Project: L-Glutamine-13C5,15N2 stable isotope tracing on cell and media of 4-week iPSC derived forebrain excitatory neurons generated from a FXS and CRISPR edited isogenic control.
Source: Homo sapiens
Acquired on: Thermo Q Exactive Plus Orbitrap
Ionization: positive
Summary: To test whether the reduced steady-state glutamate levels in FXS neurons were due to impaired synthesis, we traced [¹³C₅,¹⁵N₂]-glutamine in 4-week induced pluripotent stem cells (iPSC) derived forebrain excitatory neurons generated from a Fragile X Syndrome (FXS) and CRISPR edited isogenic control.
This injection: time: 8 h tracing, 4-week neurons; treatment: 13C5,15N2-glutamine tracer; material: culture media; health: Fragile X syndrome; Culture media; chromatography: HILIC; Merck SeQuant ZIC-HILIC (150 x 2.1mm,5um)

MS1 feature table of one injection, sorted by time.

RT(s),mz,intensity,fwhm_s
414,400.244,7.8e4,104
414,187.144,7.4e4,74
414,161.082,5.3e4,32
414,198.128,4.8e4,51
414,123.080,4.2e4,17
415,139.018,4.0e5,87
415,148.124,3.7e5,6
415,234.918,1.1e5,10
415,183.149,1.1e5,27
415,147.169,9.9e4,87
415,162.126,8.1e4,26
415,279.093,7.0e4,105
415,159.100,5.2e4,32
415,314.269,5.1e4,17
415,168.102,3.8e4,16
417,436.342,6.4e4,85
417,120.973,5.8e4,13
417,179.126,5.1e4,25
417,154.991,4.3e4,7
418,123.041,7.6e5,90
418,164.067,5.7e5,85
418,129.139,2.2e5,88
418,343.190,1.2e5,13
418,165.051,8.6e4,13
418,213.160,7.7e4,92
418,190.050,7.2e4,90
418,155.107,5.8e4,27
418,202.922,5.6e4,7
418,324.217,5.4e4,25
418,101.035,5.3e4,29
418,97.085,4.6e4,20
420,203.053,2.1e5,17
420,158.165,1.8e5,84
420,198.113,9.3e4,91
420,122.060,6.1e4,48
420,236.165,5.6e4,51
420,195.088,5.5e4,29
420,107.086,3.4e4,13
421,167.093,1.4e5,98
421,163.110,1.4e5,16
421,98.080,6.5e4,40
421,181.009,6.0e4,7
421,398.232,5.1e4,7
421,180.138,4.7e4,17
421,238.180,4.3e4,17
423,173.092,2.2e5,16
423,416.374,2.0e5,95
423,428.276,1.8e5,88
423,708.511,9.9e4,43
423,124.112,9.7e4,121
423,292.036,7.8e4,13
423,201.160,5.9e4,9
423,103.039,5.9e4,10
423,184.133,5.8e4,52
423,208.170,5.7e4,17
423,220.071,4.9e4,9
423,235.181,4.3e4,16
423,294.033,4.2e4,7
424,284.197,2.3e5,10
424,339.264,1.0e5,23
424,186.160,8.3e4,63
424,96.922,8.3e4,23
424,276.066,6.5e4,14
424,286.310,4.9e4,33
424,284.961,4.3e4,6
424,274.187,4.2e4,13
426,182.165,1.7e5,94
426,146.112,1.2e5,14
426,142.159,4.6e4,6
427,210.017,5.4e5,9
427,194.085,3.1e5,23
427,385.129,1.8e5,10
427,225.991,8.2e4,9
427,204.009,8.1e4,10
427,267.976,6.7e4,7
427,325.052,4.5e4,7
427,232.170,4.4e4,12
429,102.128,5.3e5,46
429,257.153,9.4e4,7
429,124.076,8.3e4,49
429,126.896,7.2e4,19
429,171.070,6.8e4,9
429,365.207,6.6e4,36
430,267.174,5.6e5,16
430,74.024,2.5e5,10
430,252.144,2.0e5,58
430,75.027,1.8e5,9
430,212.105,1.4e5,9
430,214.108,1.3e5,16
430,167.050,1.1e5,10
430,147.022,9.6e4,10
430,247.129,9.4e4,14
430,220.133,8.6e4,95
430,179.154,7.7e4,32
430,121.975,6.0e4,19
430,215.103,5.9e4,14
430,195.113,4.1e4,32
431,259.093,7.7e5,12
431,205.069,4.6e5,12
431,143.045,2.5e5,9
